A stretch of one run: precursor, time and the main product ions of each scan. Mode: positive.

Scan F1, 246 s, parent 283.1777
105.047 3
107.052 100
108.056 6
121.069 3
133.069 10
147.085 11
211.082 4
215.029 4

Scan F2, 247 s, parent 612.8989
73.030 6
80.058 5
87.047 10
89.062 69
102.071 13
107.053 10
107.074 4
113.063 4
115.042 5
117.093 3
124.085 15
131.074 8
133.054 10
133.090 100
134.093 4
144.083 16
146.095 5
155.104 14
166.096 10
177.118 48
178.123 4
188.110 6
189.132 3
199.135 6
211.083 4
221.145 12
265.176 4
281.162 9
283.176 10
303.124 4
305.166 4
337.116 9
357.142 3
418.117 3
425.172 3
611.352 10

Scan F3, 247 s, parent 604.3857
73.031 9
80.058 18
87.046 14
89.063 62
90.068 4
102.071 27
117.094 5
124.085 31
131.075 7
133.090 100
134.093 10
144.080 4
146.098 9
149.063 5
155.104 12
159.109 4
166.096 5
168.113 4
175.099 7
177.117 39
178.122 4
251.099 6
265.184 4
285.072 4
291.164 4
303.103 4
335.197 4
337.110 14
338.120 6
357.152 9
358.160 4
365.142 6
379.200 4
391.190 5
409.066 6
601.852 5

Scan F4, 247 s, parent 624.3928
478.003 4
540.022 11
558.033 4
622.047 100

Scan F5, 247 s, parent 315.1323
105.037 36
106.040 3
149.064 100
150.069 11

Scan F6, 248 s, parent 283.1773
105.037 7
107.052 100
108.054 4
133.068 10
147.086 7
149.065 5
152.136 6
153.074 3
193.073 4
197.017 11
197.065 8
211.081 24
212.085 4
215.029 11
225.098 8
263.218 38
264.222 4
281.231 18

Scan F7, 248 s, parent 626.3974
89.063 8
102.070 3
133.090 14
177.117 4
479.005 3
541.025 10
559.036 4
622.044 4
623.049 100
624.052 26

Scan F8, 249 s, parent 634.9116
73.030 4
87.047 6
89.062 62
90.065 6
102.071 13
124.085 13
131.076 7
133.089 100
134.096 5
144.081 15
146.098 5
149.065 3
155.104 19
166.095 6
175.111 6
177.117 54
188.108 7
199.133 5
221.144 13
265.176 5
283.187 4
293.144 4
319.129 5
321.137 4
321.172 5
323.159 6
323.192 10
337.115 8
349.174 6
350.175 3
365.214 4
407.215 5
497.216 4
557.235 12
558.236 3
633.355 13

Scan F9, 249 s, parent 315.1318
105.037 34
106.040 3
107.053 4
149.064 100
150.068 9
211.082 18
237.099 5
277.131 4

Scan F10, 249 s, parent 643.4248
89.062 83
102.071 20
107.074 7
122.067 6
124.085 19
131.074 11
133.089 100
134.092 6
144.081 41
146.100 15
149.064 22
155.102 9
166.094 24
177.117 61
181.053 17
188.109 11
210.123 9
221.144 20
232.140 7
265.172 8
277.127 12
295.141 10
304.098 12
313.153 7
332.129 10
332.156 8
333.114 9
334.115 7
335.135 36
335.189 6
336.136 9
337.115 10
341.131 6
342.120 8
415.175 10
622.047 9

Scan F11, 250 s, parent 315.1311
105.036 33
149.063 100
150.067 8
211.081 17
237.098 4
277.129 3

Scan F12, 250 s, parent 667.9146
80.058 3
87.047 6
89.062 45
102.071 5
103.041 3
111.079 3
124.085 9
131.072 5
133.090 100
134.092 9
144.081 21
146.098 8
155.104 7
166.095 17
177.117 40
178.121 7
188.109 11
210.123 6
221.143 14
232.136 4
254.150 4
265.168 3
283.188 4
309.198 4
337.110 7
351.221 5
353.171 3
525.301 4
622.042 12
623.051 4
665.369 3

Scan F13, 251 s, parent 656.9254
80.056 6
87.045 11
89.062 58
102.071 12
117.095 9
124.081 12
131.075 10
133.090 100
134.093 6
144.080 6
146.098 18
155.105 11
166.096 10
175.102 8
177.116 56
181.054 39
188.112 7
199.071 7
199.130 5
221.141 9
267.057 4
325.090 5
337.110 11
338.116 8
339.123 8
343.113 12
345.179 6
435.226 7
447.140 5
539.225 8
557.232 13
558.233 5
622.049 5
655.369 24

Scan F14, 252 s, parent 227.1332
91.058 15
93.074 6
95.051 5
97.069 6
105.036 100
107.088 5
117.072 6
119.053 35
119.089 9
120.054 6
133.102 5
134.107 6
149.063 80
163.081 9
177.049 6
183.040 5
197.016 5

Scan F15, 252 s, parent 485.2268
89.062 5
105.036 5
107.051 10
133.089 5
137.103 4
149.063 4
153.094 6
165.094 5
179.006 5
209.125 4
215.024 7
227.134 4
247.093 11
251.094 7
260.102 3
267.058 7
277.105 7
279.163 7
285.072 5
317.138 4
425.239 4
481.268 4
482.265 9
482.945 4
483.266 13
485.227 100

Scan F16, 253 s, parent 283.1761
95.051 5
105.036 20
107.051 100
107.089 3
108.055 7
109.068 4
121.067 4
133.069 9
147.049 4
147.087 6
148.085 3
149.065 5
155.110 4
179.006 7
189.134 4
197.016 7
203.102 4
215.030 21
247.091 6
267.062 4

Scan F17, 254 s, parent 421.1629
95.088 4
105.035 6
107.052 6
117.072 4
141.093 4
147.083 4
149.062 16
152.995 5
165.062 4
165.097 5
177.011 4
179.006 17
180.994 6
181.044 4
185.089 7
197.016 29
203.100 17
211.070 9
215.028 70
216.031 7
219.097 5
221.108 19
229.080 34
230.081 4
238.079 4
247.091 100
248.095 14
249.050 6
265.102 35
267.060 25
285.072 47
334.111 4
403.217 6
419.216 12
419.247 13
421.164 40

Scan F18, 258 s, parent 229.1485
91.056 14
93.073 5
95.051 8
105.036 100
105.072 13
106.039 11
119.088 9
123.118 7
129.072 6
133.104 6
147.120 20
149.024 5
149.063 75
150.069 11
160.990 4
165.127 4
175.114 9
179.006 9
197.016 7
215.031 8

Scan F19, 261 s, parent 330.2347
105.035 25
125.062 6
149.063 100
149.100 3
150.066 5
209.122 15

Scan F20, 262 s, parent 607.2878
85.030 27
97.030 14
103.041 83
107.051 45
109.032 11
127.041 95
145.052 100
146.059 10
147.083 14
149.063 9
163.065 23
169.054 12
187.064 13
187.115 10
189.130 13
197.066 9
247.084 21
267.054 8
267.167 11
285.070 19
291.128 10
307.174 14
331.177 13
335.188 13
337.113 15
338.113 8
349.186 22
350.194 9
373.189 16
374.191 9
391.195 18
392.208 8
399.087 26
417.093 16
418.095 8
605.330 14

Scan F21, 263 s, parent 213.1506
77.041 4
95.051 13
105.036 100
106.040 9
149.063 43
150.066 4

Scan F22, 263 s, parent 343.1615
79.058 4
91.058 6
93.072 4
95.049 6
95.089 10
105.036 100
106.041 6
119.089 7
121.100 5
125.062 4
125.099 11
127.078 4
131.086 7
137.101 5
139.119 4
141.093 4
147.086 4
149.065 5
149.098 13
151.081 4
155.112 5
163.030 4
163.079 97
163.116 4
164.081 7
171.122 4
179.008 4
181.041 6
197.015 7
215.029 10
217.081 6
255.096 5
267.065 5
273.106 14
285.068 5
291.117 13

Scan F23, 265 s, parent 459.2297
111.080 6
139.079 5
149.063 13
149.100 5
153.095 6
179.005 5
197.017 6
215.026 9
216.028 5
222.125 5
227.130 5
233.082 16
245.145 5
247.134 5
251.167 12
261.114 16
267.100 5
285.067 8
315.184 6
397.230 17
398.233 5
441.209 5
457.200 6
459.229 100

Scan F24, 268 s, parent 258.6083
77.040 4
105.035 100
106.040 9
160.994 5
163.079 31
179.003 10
197.015 31
215.027 36
216.032 6

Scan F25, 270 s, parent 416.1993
99.048 6
105.035 21
145.053 6
149.063 100
150.066 13
193.093 4
197.013 5
215.027 6
233.104 7
258.104 4
296.108 9
313.108 4
399.120 3

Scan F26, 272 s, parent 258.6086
77.040 4
95.051 5
105.036 100
106.039 10
133.020 4
160.994 14
163.079 33
164.083 4
179.005 32
191.063 4
193.022 3
197.016 61
198.019 5
211.032 6
215.027 83
216.030 7
229.043 5
233.037 4

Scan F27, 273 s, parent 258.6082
77.041 3
95.050 5
105.036 100
106.040 10
133.019 3
151.032 3
160.995 14
163.079 31
164.082 5
179.005 31
193.022 3
197.016 54
198.019 5
211.033 6
215.027 83
216.030 7
229.044 4
233.038 5

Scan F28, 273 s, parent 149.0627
77.041 29
95.051 37
105.038 100
106.039 7
149.062 21

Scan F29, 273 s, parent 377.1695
105.036 30
160.994 5
163.079 5
179.005 11
191.063 5
197.016 21
209.073 7
215.027 36
249.106 4
258.107 100
259.109 6
295.091 18
313.102 25
314.105 4

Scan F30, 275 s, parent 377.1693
105.036 34
106.039 3
151.030 3
157.055 3
160.994 8
163.078 4
173.051 3
179.005 16
191.063 10
197.016 35
197.087 9
209.072 10
215.026 50
216.031 4
233.039 3
255.060 4
258.107 100
259.108 4
277.077 3
295.090 24
296.095 3
313.102 27
314.104 3

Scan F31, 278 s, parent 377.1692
105.036 24
145.073 10
154.079 4
160.994 10
173.052 3
179.005 23
191.063 11
197.016 44
197.087 24
198.019 3
206.092 13
209.073 11
215.027 69
216.030 6
233.038 5
255.059 6
258.107 100
259.109 6
277.080 10
295.091 54
296.095 7
313.102 30
314.106 4
319.055 3

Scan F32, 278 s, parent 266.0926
81.037 8
95.053 4
105.036 39
126.987 6
130.981 10
132.976 10
134.989 8
136.972 7
148.992 17
149.991 5
150.987 100
151.989 6
153.997 6
154.982 4
155.988 4
163.079 10
164.965 5
168.998 43
170.003 4
182.976 5
187.008 6
191.018 5
194.026 5
194.976 10
204.978 4
205.022 6
207.032 7
209.029 34
210.993 4
212.989 34
215.030 5
227.041 4
229.992 5
230.999 12
235.010 5
253.021 39

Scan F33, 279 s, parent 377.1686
105.035 26
145.073 10
154.077 4
160.994 10
173.052 3
179.005 25
191.062 11
197.016 47
197.087 23
198.020 4
206.092 13
207.058 3
209.072 13
215.026 75
216.029 6
233.037 6
255.058 5
258.106 100
259.109 7
277.080 11
295.091 56
296.093 7
313.101 29
314.105 5
319.054 4

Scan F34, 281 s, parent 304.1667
81.071 4
95.049 4
105.036 33
112.994 4
131.004 5
160.994 9
173.050 4
179.004 25
180.008 4
185.054 4
189.045 7
191.062 11
195.072 5
197.015 63
207.058 6
209.073 8
213.084 12
215.027 100
216.029 7
217.077 9
229.078 9
231.093 24
233.033 5
243.092 7
247.089 26
251.099 10
253.113 8
257.111 5
269.110 44
270.112 6
271.126 9
273.106 4
287.121 61
288.125 10
291.115 5
295.089 10

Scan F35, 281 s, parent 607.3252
151.114 4
261.116 4
269.112 7
277.221 12
287.121 8
295.233 6
351.188 9
365.140 7
366.145 9
367.147 3
369.202 41
370.204 9
387.211 100
388.215 20
389.218 4
607.326 9

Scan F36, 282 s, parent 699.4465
287.119 3
351.190 3
353.236 3
367.214 4
369.201 43
370.207 8
387.212 100
388.215 23
699.446 15

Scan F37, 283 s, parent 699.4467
287.121 4
351.188 4
353.235 4
367.216 5
369.201 79
370.206 15
387.211 100
388.214 21
389.215 3
699.447 15

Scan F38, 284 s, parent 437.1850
79.054 4
95.052 3
95.089 4
105.036 5
107.088 4
109.105 4
117.071 14
131.087 9
133.103 8
149.062 7
163.080 6
175.115 14
176.118 6
197.015 4
209.078 4
215.026 10
235.091 7
235.137 7
251.126 4
257.117 10
293.140 4
317.140 14
318.144 6
369.203 4
377.161 43
378.169 8
417.229 5
417.269 6
434.225 5
435.170 19
435.242 52
435.278 100
437.186 66

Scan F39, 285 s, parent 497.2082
117.072 4
175.114 4
259.098 7
261.114 100
262.118 12
317.140 5
377.163 8
437.186 14
497.209 13

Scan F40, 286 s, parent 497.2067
117.072 6
157.105 3
175.114 6
257.118 4
259.098 12
261.114 100
262.117 12
317.143 5
377.163 9
437.186 17
438.188 5
497.206 18

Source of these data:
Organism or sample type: Homo sapiens
Instrument: maXis
Preparation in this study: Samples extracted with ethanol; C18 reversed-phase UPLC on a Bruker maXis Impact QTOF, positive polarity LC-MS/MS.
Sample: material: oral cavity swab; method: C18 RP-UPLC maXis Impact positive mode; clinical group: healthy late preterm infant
